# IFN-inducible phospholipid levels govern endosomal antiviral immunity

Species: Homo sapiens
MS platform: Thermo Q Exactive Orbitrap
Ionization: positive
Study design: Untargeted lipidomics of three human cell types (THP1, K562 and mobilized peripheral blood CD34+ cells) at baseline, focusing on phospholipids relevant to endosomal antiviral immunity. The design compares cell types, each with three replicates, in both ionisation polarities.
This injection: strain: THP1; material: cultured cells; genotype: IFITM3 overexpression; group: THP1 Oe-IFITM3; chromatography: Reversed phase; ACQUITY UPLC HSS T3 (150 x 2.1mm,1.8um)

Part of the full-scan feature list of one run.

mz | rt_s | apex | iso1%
139.9881 | 38 | 1.7e5 | -
652.0527 | 47 | 7.0e4 | -
327.0798 | 47 | 5.6e4 | -
344.0592 | 47 | 5.2e4 | -
598.0681 | 47 | 4.0e4 | -
693.0568 | 47 | 1.8e4 | -
630.0706 | 49 | 2.8e5 | 21
322.0770 | 49 | 1.8e5 | 14
589.0443 | 49 | 1.6e5 | 16
328.0572 | 49 | 1.3e5 | 13
305.0979 | 49 | 6.6e4 | -
646.0359 | 49 | 4.0e4 | -
611.0264 | 49 | 3.8e4 | -
424.1017 | 49 | 2.8e4 | -
665.0063 | 49 | 2.8e4 | -
304.0671 | 49 | 2.8e4 | -
435.1181 | 49 | 2.8e4 | -
1167.1606 | 49 | 2.6e4 | -
651.1065 | 49 | 2.4e4 | -
326.0564 | 49 | 2.1e4 | -
344.0316 | 49 | 2.0e4 | -
538.0830 | 49 | 1.9e4 | -
605.0105 | 49 | 1.8e4 | -
623.9802 | 49 | 1.6e4 | -
340.0810 | 49 | 2.2e5 | 12
625.1150 | 49 | 1.9e5 | 21
635.1412 | 49 | 1.5e5 | 29
567.0620 | 49 | 1.5e5 | 18
138.0549 | 49 | 1.4e5 | -
177.0328 | 49 | 1.3e5 | -
231.0433 | 49 | 1.3e5 | -
288.0645 | 49 | 9.7e4 | -
426.9912 | 49 | 9.5e4 | -
356.0580 | 49 | 9.3e4 | -
437.1335 | 49 | 7.8e4 | -
582.0613 | 49 | 7.1e4 | 23
611.1432 | 49 | 6.6e4 | 27
1220.2409 | 49 | 6.3e4 | 59
913.1560 | 49 | 4.9e4 | -
292.9818 | 49 | 4.9e4 | -
468.1280 | 49 | 4.7e4 | -
673.0706 | 49 | 4.6e4 | 59
168.0655 | 49 | 4.4e4 | -
401.0609 | 49 | 4.3e4 | -
1179.2144 | 49 | 4.3e4 | 50
590.0887 | 49 | 4.1e4 | -
809.0105 | 49 | 3.8e4 | -
1012.0897 | 49 | 3.8e4 | -
620.0995 | 49 | 3.8e4 | -
274.9716 | 49 | 3.6e4 | -
572.0672 | 49 | 3.2e4 | -
176.9945 | 49 | 3.0e4 | -
465.0670 | 49 | 2.7e4 | -
606.0843 | 49 | 2.4e4 | -
187.0794 | 49 | 1.9e4 | -
1242.2221 | 49 | 1.7e4 | -
263.0871 | 50 | 7.6e4 | -
249.0715 | 50 | 7.6e4 | -
645.1307 | 50 | 6.4e4 | -
506.0986 | 50 | 5.0e4 | -
322.0697 | 50 | 4.1e4 | -
245.0768 | 50 | 3.7e4 | -
345.2685 | 50 | 2.6e4 | -
310.0083 | 50 | 2.5e4 | -
320.0550 | 50 | 2.2e4 | -
335.5430 | 50 | 1.6e4 | -
664.0083 | 50 | 1.6e4 | -
139.9879 | 51 | 1.8e5 | -
355.0738 | 51 | 4.8e4 | -
350.0383 | 51 | 2.8e4 | -
235.2012 | 51 | 1.8e4 | -
289.9800 | 52 | 1.9e5 | -
751.0874 | 52 | 1.4e5 | 41
331.0066 | 52 | 1.2e5 | -
485.0099 | 52 | 1.0e5 | -
915.1710 | 52 | 1.0e5 | -
291.9753 | 52 | 6.6e4 | -
333.0024 | 52 | 5.3e4 | -
308.9749 | 52 | 3.2e4 | -
447.0673 | 52 | 4.5e5 | 13
755.1407 | 52 | 2.7e5 | 25
483.0147 | 52 | 2.2e5 | -
714.1143 | 52 | 2.1e5 | -
519.1265 | 52 | 9.8e4 | -
484.9747 | 52 | 8.3e4 | -
706.0650 | 52 | 7.9e4 | -
303.0473 | 52 | 7.5e4 | -
664.1155 | 52 | 6.7e4 | -
874.1449 | 52 | 5.4e4 | -
289.1141 | 52 | 4.2e4 | -
473.1193 | 52 | 4.1e4 | -
472.0961 | 53 | 4.4e5 | 16
508.0030 | 53 | 3.3e5 | -
404.0251 | 53 | 2.9e5 | -
243.0263 | 53 | 2.5e5 | -
152.0565 | 53 | 2.4e5 | -
298.0527 | 53 | 2.3e5 | -
615.1744 | 53 | 2.0e5 | -
211.1934 | 53 | 1.8e5 | -
444.0318 | 53 | 1.5e5 | -
213.0157 | 53 | 1.5e5 | -
131.0240 | 53 | 1.3e5 | -
273.0367 | 53 | 1.3e5 | -
314.1806 | 53 | 1.2e5 | -
262.1285 | 53 | 1.2e5 | -
278.0636 | 53 | 1.2e5 | -
461.9872 | 53 | 1.1e5 | -
227.2061 | 53 | 1.1e5 | -
502.9858 | 53 | 1.1e5 | -
735.1193 | 53 | 1.1e5 | -
631.1423 | 53 | 9.5e4 | -
235.0922 | 53 | 8.7e4 | -
218.9840 | 53 | 8.5e4 | -
671.1479 | 53 | 8.3e4 | -
458.0802 | 53 | 8.3e4 | -
632.1255 | 53 | 8.1e4 | -
568.1203 | 53 | 8.1e4 | -
351.0334 | 53 | 7.2e4 | -
448.0351 | 53 | 7.2e4 | -
339.0698 | 53 | 6.8e4 | -
580.9909 | 53 | 6.4e4 | -
595.2025 | 53 | 6.0e4 | -
380.1485 | 53 | 5.5e4 | -
260.0529 | 53 | 5.5e4 | -
127.0390 | 53 | 5.1e4 | -
775.0982 | 53 | 5.1e4 | -
165.6088 | 54 | 4.5e5 | -
346.1238 | 54 | 4.4e5 | -
344.1086 | 54 | 4.4e5 | 34
225.2090 | 54 | 3.7e5 | -
378.1326 | 54 | 3.2e5 | -
239.2246 | 54 | 3.0e5 | -
338.1015 | 54 | 2.9e5 | -
245.1130 | 54 | 2.9e5 | -
349.0539 | 54 | 2.7e5 | -
394.1108 | 54 | 2.5e5 | -
290.0805 | 54 | 2.4e5 | -
344.0910 | 54 | 2.4e5 | -
389.1313 | 54 | 2.2e5 | -
655.1531 | 54 | 2.0e5 | -
209.1017 | 54 | 2.0e5 | -
245.0588 | 54 | 1.8e5 | -
349.1163 | 54 | 1.8e5 | -
251.0692 | 54 | 1.8e5 | -
387.9570 | 54 | 1.8e5 | -
335.9317 | 54 | 1.6e5 | -
231.0973 | 54 | 1.5e5 | -
470.1438 | 54 | 1.5e5 | -
137.0457 | 54 | 1.4e5 | -
225.0157 | 54 | 1.4e5 | -
237.9546 | 54 | 1.3e5 | -
304.0590 | 54 | 1.2e5 | -
412.1127 | 54 | 1.2e5 | -
291.1296 | 54 | 1.2e5 | -
315.0587 | 54 | 1.2e5 | -
366.1326 | 54 | 1.1e5 | -
695.1327 | 54 | 1.1e5 | -
205.0818 | 54 | 1.0e5 | -
142.0320 | 54 | 1.0e5 | -
272.0875 | 54 | 9.2e4 | -
394.0747 | 54 | 9.1e4 | -
274.0680 | 54 | 9.1e4 | -
358.2065 | 54 | 8.5e4 | -
381.9607 | 54 | 8.1e4 | -
333.0584 | 54 | 8.0e4 | -
284.0528 | 54 | 7.8e4 | -
366.1440 | 54 | 7.7e4 | -
376.1347 | 54 | 7.2e4 | -
400.9314 | 54 | 7.1e4 | -
262.1030 | 54 | 7.1e4 | -
462.9850 | 54 | 6.6e4 | -
389.9526 | 54 | 6.6e4 | -
322.1070 | 54 | 6.4e4 | -
307.1496 | 54 | 6.2e4 | -
191.0662 | 54 | 6.2e4 | -
157.0607 | 54 | 5.2e4 | -
346.9300 | 54 | 5.0e4 | -
464.0809 | 54 | 4.9e4 | -
297.1538 | 54 | 4.7e4 | -
356.0753 | 54 | 4.7e4 | -
129.6571 | 55 | 4.5e5 | -
362.0854 | 55 | 4.2e5 | -
291.0641 | 55 | 3.5e5 | -
316.1135 | 55 | 3.5e5 | -
176.0551 | 55 | 3.2e5 | -
406.1229 | 55 | 3.1e5 | -
353.1158 | 55 | 3.0e5 | -
274.0919 | 55 | 2.5e5 | -
162.0218 | 55 | 2.4e5 | -
189.0867 | 55 | 2.4e5 | -
333.0860 | 55 | 2.0e5 | -
310.1115 | 55 | 2.0e5 | -
292.1024 | 55 | 1.8e5 | -
338.0757 | 55 | 1.7e5 | -
295.1134 | 55 | 1.7e5 | -
131.0339 | 55 | 1.7e5 | -
158.0446 | 55 | 1.7e5 | -
173.0210 | 55 | 1.3e5 | -
392.8820 | 55 | 1.1e5 | -
178.0707 | 55 | 1.1e5 | -
322.9925 | 55 | 1.0e5 | -
259.0926 | 55 | 1.0e5 | -
172.0603 | 55 | 1.0e5 | -
295.1281 | 55 | 9.6e4 | -
337.0169 | 55 | 9.5e4 | -
301.9569 | 55 | 9.4e4 | -
191.0913 | 55 | 9.3e4 | -
236.1126 | 55 | 9.2e4 | -
190.0710 | 55 | 9.1e4 | -
202.0709 | 55 | 8.4e4 | -
171.0053 | 55 | 8.4e4 | -
188.0914 | 55 | 7.8e4 | -
402.2120 | 55 | 7.7e4 | -
227.1025 | 55 | 6.8e4 | -
430.8615 | 55 | 6.5e4 | -
227.0661 | 55 | 6.1e4 | -
201.0868 | 55 | 6.1e4 | -
164.4315 | 55 | 5.7e4 | -
131.0469 | 55 | 5.3e4 | -
190.1072 | 55 | 4.0e5 | -
219.0974 | 55 | 3.8e5 | -
191.0484 | 55 | 3.5e5 | -
170.0575 | 55 | 3.0e5 | -
202.1071 | 55 | 2.6e5 | -
196.9610 | 55 | 2.0e5 | -
284.0797 | 55 | 2.0e5 | -
287.9406 | 55 | 2.0e5 | -
140.0107 | 55 | 1.9e5 | -
194.0480 | 55 | 1.4e5 | -
144.0655 | 55 | 1.2e5 | -
144.9821 | 55 | 9.8e4 | -
261.1445 | 55 | 9.5e4 | -
207.0053 | 55 | 9.1e4 | -
253.1280 | 55 | 7.9e4 | -
294.9054 | 55 | 7.5e4 | -
266.9670 | 55 | 6.9e4 | -
289.9365 | 55 | 6.7e4 | -
373.9109 | 55 | 5.8e4 | -
232.0928 | 55 | 5.8e4 | -
238.0150 | 55 | 4.7e4 | -
450.0469 | 57 | 2.9e5 | -
552.0609 | 57 | 2.5e5 | -
503.0500 | 57 | 2.3e5 | -
309.1280 | 57 | 1.5e5 | -
344.0412 | 57 | 1.5e5 | -
261.1176 | 57 | 1.4e5 | -
225.9409 | 57 | 1.0e5 | -
148.0726 | 57 | 9.6e4 | -
160.1332 | 57 | 3.9e5 | -
229.1545 | 57 | 2.0e5 | -
260.0270 | 58 | 3.3e5 | -
244.0793 | 58 | 3.0e5 | -
184.0945 | 60 | 3.8e5 | -
333.9920 | 61 | 4.3e5 | -
1082.9591 | 61 | 4.4e5 | -
652.0532 | 61 | 3.9e5 | -
674.9372 | 61 | 3.7e5 | -
207.0142 | 61 | 2.8e5 | -
186.9864 | 62 | 4.7e5 | -
928.9748 | 62 | 4.6e5 | -
519.0528 | 62 | 4.5e5 | -
440.9075 | 62 | 3.9e5 | -
1162.9607 | 62 | 3.9e5 | -
970.9678 | 62 | 3.8e5 | -
713.0072 | 62 | 3.6e5 | -
790.4967 | 62 | 3.4e5 | -
530.0178 | 62 | 3.3e5 | -
672.0035 | 62 | 3.2e5 | -
326.0561 | 62 | 3.2e5 | -
356.0203 | 62 | 2.6e5 | -
328.0356 | 62 | 2.3e5 | -
686.9177 | 63 | 4.6e5 | -
1056.0161 | 63 | 4.6e5 | -
769.5055 | 63 | 4.2e5 | -
768.9612 | 63 | 4.1e5 | -
932.9256 | 63 | 3.4e5 | -
597.4697 | 63 | 3.3e5 | -
801.9760 | 63 | 3.2e5 | -
1202.9770 | 63 | 2.9e5 | -
866.9798 | 64 | 4.4e5 | -
795.0066 | 64 | 4.2e5 | -
148.1138 | 64 | 3.7e5 | -
350.9832 | 64 | 3.7e5 | -
351.0236 | 64 | 3.7e5 | -
884.9975 | 64 | 3.6e5 | -
802.9949 | 64 | 3.5e5 | -
269.0217 | 64 | 3.5e5 | -
1090.9827 | 64 | 3.5e5 | -
726.9345 | 64 | 2.8e5 | -
808.9382 | 64 | 2.8e5 | -
556.4693 | 64 | 2.8e5 | -
918.0146 | 64 | 2.8e5 | -
605.4570 | 64 | 2.7e5 | -
480.9261 | 64 | 4.4e5 | -
809.9634 | 64 | 4.2e5 | -
912.0106 | 64 | 4.1e5 | -
532.9403 | 64 | 3.9e5 | -
650.9810 | 64 | 3.5e5 | -
644.9304 | 64 | 3.4e5 | -
316.9203 | 64 | 3.3e5 | -
450.9360 | 64 | 3.2e5 | -
220.9413 | 64 | 2.7e5 | -
732.9834 | 64 | 2.6e5 | -
778.9485 | 64 | 2.5e5 | -
286.9301 | 64 | 2.4e5 | -
138.9382 | 64 | 2.0e5 | -
530.8981 | 66 | 4.7e5 | -
784.9773 | 66 | 4.4e5 | -
384.9464 | 66 | 3.5e5 | -
614.9444 | 66 | 2.6e5 | -
696.9456 | 66 | 2.4e5 | -
654.0254 | 66 | 2.2e5 | -
664.9148 | 66 | 2.1e5 | -
204.9225 | 66 | 4.4e5 | -
426.9130 | 66 | 4.1e5 | -
554.9425 | 66 | 3.3e5 | -
326.0139 | 67 | 3.3e5 | -
472.9397 | 67 | 3.3e5 | -
219.0827 | 67 | 3.1e5 | -
168.9636 | 67 | 2.8e5 | -
196.8779 | 67 | 2.7e5 | -
470.8766 | 67 | 2.6e5 | -
636.9442 | 67 | 2.4e5 | -
183.9746 | 67 | 2.1e5 | -
500.9082 | 67 | 1.5e5 | -
369.9773 | 67 | 1.5e5 | -
192.0243 | 67 | 1.3e5 | -
388.8734 | 67 | 3.6e5 | -
390.9364 | 67 | 3.4e5 | -
390.9937 | 67 | 3.0e5 | -
202.8858 | 67 | 2.5e5 | -
207.9721 | 67 | 2.4e5 | -
613.0053 | 67 | 2.2e5 | -
382.8658 | 67 | 2.2e5 | -
344.9844 | 67 | 1.9e5 | -
244.0113 | 67 | 1.8e5 | -
546.9762 | 67 | 1.7e5 | -
366.9956 | 67 | 1.6e5 | -
404.8475 | 67 | 1.6e5 | -
347.9959 | 67 | 1.5e5 | -
464.9729 | 67 | 1.4e5 | -
322.8447 | 67 | 1.3e5 | -
442.9496 | 67 | 1.2e5 | -
200.0407 | 67 | 1.0e5 | -
486.8506 | 67 | 9.4e4 | -
577.0230 | 67 | 8.5e4 | -
284.9930 | 69 | 3.7e5 | -
306.8708 | 69 | 3.4e5 | -
448.9984 | 69 | 2.9e5 | -
331.0140 | 69 | 2.5e5 | -
158.9220 | 69 | 2.5e5 | -
300.8629 | 69 | 2.4e5 | -
144.9848 | 69 | 2.2e5 | -
308.9908 | 69 | 1.9e5 | -
262.9817 | 69 | 1.7e5 | -
167.0079 | 69 | 1.6e5 | -
222.0293 | 69 | 1.5e5 | -
278.8810 | 69 | 1.4e5 | -
197.1010 | 69 | 1.4e5 | -
250.9492 | 69 | 1.3e5 | -
300.9669 | 69 | 1.3e5 | -
258.0691 | 69 | 1.3e5 | -
308.9074 | 69 | 1.2e5 | -
332.9523 | 69 | 1.2e5 | -
413.0172 | 69 | 1.1e5 | -
185.9904 | 69 | 1.1e5 | -
160.9014 | 69 | 1.0e5 | -
207.0585 | 69 | 9.9e4 | -
249.0112 | 69 | 9.7e4 | -
390.9102 | 69 | 9.0e4 | -
516.9868 | 69 | 8.9e4 | -
205.0923 | 69 | 8.9e4 | -
212.9722 | 69 | 8.6e4 | -
220.8964 | 69 | 8.3e4 | -
202.9435 | 69 | 6.4e4 | -
198.1601 | 69 | 6.3e4 | -
192.0398 | 69 | 1.2e5 | -
233.0787 | 69 | 1.1e5 | -
164.0084 | 69 | 8.2e4 | -
280.9543 | 69 | 5.3e4 | -
359.2405 | 69 | 5.2e4 | -
324.8814 | 69 | 5.1e4 | -
232.1158 | 69 | 4.2e4 | -
364.8296 | 69 | 3.8e4 | -
330.0733 | 69 | 3.7e4 | -
397.1654 | 69 | 2.8e4 | -
132.1021 | 70 | 4.0e5 | -
217.1048 | 70 | 3.5e5 | 8
175.1191 | 70 | 3.5e5 | 8
156.0789 | 70 | 1.1e5 | -
140.0683 | 70 | 7.2e4 | -
130.0501 | 70 | 4.2e4 | -
160.1333 | 70 | 4.0e4 | -
261.1312 | 71 | 3.9e5 | -
277.1050 | 71 | 2.8e5 | -
305.1573 | 71 | 2.7e5 | -
321.1313 | 71 | 2.3e5 | -
202.1804 | 71 | 6.4e4 | -
231.1205 | 71 | 3.7e4 | -
150.1279 | 71 | 2.2e4 | -
